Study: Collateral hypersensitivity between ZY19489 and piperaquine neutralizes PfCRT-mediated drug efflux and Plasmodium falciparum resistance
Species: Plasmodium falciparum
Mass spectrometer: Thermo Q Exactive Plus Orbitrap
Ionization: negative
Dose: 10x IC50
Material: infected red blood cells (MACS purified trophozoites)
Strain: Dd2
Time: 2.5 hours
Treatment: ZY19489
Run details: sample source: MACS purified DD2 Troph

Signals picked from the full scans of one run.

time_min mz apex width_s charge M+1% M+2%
18.44 330.177 2.4e5 8 - - -
18.44 404.169 2.3e5 6 - - -
18.44 473.324 2.3e5 6 1 27 -
18.44 403.173 2.2e5 6 - - -
18.44 485.324 2.2e5 6 1 23 -
18.44 470.324 2.0e5 6 1 27 -
18.44 529.349 1.4e5 6 1 31 -
18.44 499.303 1.4e5 6 1 27 -
18.44 284.268 1.3e5 8 - - -
18.44 484.339 1.3e5 6 - - -
18.44 324.122 1.3e5 5 - - -
18.44 427.355 1.3e5 7 1 25 -
18.44 399.360 1.3e5 6 1 26 -
18.44 493.329 1.2e5 7 1 27 -
18.44 611.315 1.0e5 5 - - -
18.44 481.293 9.8e4 6 - - -
18.44 610.319 9.7e4 5 - - -
18.44 336.161 9.4e4 4 - - -
18.44 483.308 9.4e4 12 - - -
18.44 482.361 9.1e4 10 - - -
18.44 761.618 9.1e4 4 1 49 -
18.44 552.402 8.6e4 6 - - -
18.44 565.423 8.3e4 4 - - -
18.44 402.177 8.2e4 6 - - -
18.44 508.340 7.6e4 6 - - -
18.44 566.455 7.5e4 10 - - -
18.44 521.324 7.5e4 11 - - -
18.44 724.415 7.4e4 4 - - -
18.44 522.392 7.3e4 6 - - -
18.44 513.355 7.2e4 13 - - -
18.44 552.366 7.2e4 10 - - -
18.44 262.122 7.1e4 6 - - -
18.44 413.296 7.0e4 6 - - -
18.45 537.355 1.6e5 9 - - -
18.45 553.350 9.8e4 11 - - -
18.45 542.382 7.0e4 6 - - -
18.46 452.267 5.0e5 5 1 26 -
18.46 434.303 3.3e5 6 1 28 -
18.46 543.366 7.2e4 20 - - -
18.47 495.345 4.8e5 5 1 28 -
18.47 252.125 1.9e5 11 - - -
18.47 526.387 1.3e5 6 - - -
18.47 509.324 1.2e5 11 1 31 -
18.47 538.350 1.0e5 8 - - -
18.48 267.172 2.4e5 8 - - -
18.48 538.387 1.4e5 8 1 37 -
18.48 497.361 1.3e5 12 - - -
18.48 352.286 8.6e4 6 - - -
18.48 512.371 7.6e4 9 - - -
18.48 499.340 6.8e4 10 - - -
18.48 427.282 6.7e4 9 - - -
18.49 303.201 2.4e5 8 - - -
18.49 285.183 1.8e5 13 - - -
18.49 489.296 1.7e5 4 - - -
18.49 255.172 1.5e5 13 - - -
18.49 364.196 1.5e5 5 - - -
18.49 340.177 1.2e5 15 - - -
18.49 303.193 1.1e5 15 - - -
18.49 364.160 8.9e4 5 - - -
18.49 527.444 8.4e4 6 - - -
18.49 363.200 8.1e4 5 - - -
18.49 356.187 8.0e4 5 - - -
18.49 441.298 6.7e4 12 - - -
18.49 448.319 6.6e4 5 - - -
18.50 481.329 2.3e5 6 1 30 -
18.50 322.164 1.3e5 5 - - -
18.52 345.189 5.3e5 5 1 12 30
18.52 483.345 3.1e5 5 1 24 -
18.52 455.350 2.9e5 5 1 26 -
18.52 260.151 2.1e5 12 - - -
18.52 555.330 1.4e5 5 1 34 -
18.52 555.366 1.0e5 6 - - -
18.52 466.282 9.7e4 6 - - -
18.52 360.201 6.8e4 7 - - -
18.52 344.193 6.8e4 4 - - -
18.52 430.204 6.6e4 4 - - -
18.52 441.335 3.7e5 6 1 27 -
18.52 499.449 9.6e4 5 - - -
18.52 384.276 8.4e4 5 - - -
18.53 402.212 4.0e5 5 1 17 -
18.53 401.216 2.0e5 5 - - -
18.53 356.281 1.8e5 4 - - -
18.53 278.153 1.2e5 6 - - -
18.53 539.371 1.2e5 6 - - -
18.54 369.277 2.9e5 7 1 20 -
18.54 453.444 2.6e5 8 1 27 -
18.54 328.286 2.3e5 6 1 19 -
18.54 593.382 2.1e5 4 1 37 -
18.54 362.198 1.7e5 5 - - -
18.54 327.266 1.5e5 6 - - -
18.54 271.167 1.4e5 5 - - -
18.54 321.183 1.4e5 8 - - -
18.54 406.280 1.2e5 7 - - -
18.54 293.140 1.1e5 15 - - -
18.54 511.376 8.8e4 6 - - -
18.54 468.345 8.6e4 17 - - -
18.54 539.424 8.4e4 4 - - -
18.54 359.183 7.9e4 5 - - -
18.54 324.255 7.8e4 11 - - -
18.54 339.193 7.3e4 8 - - -
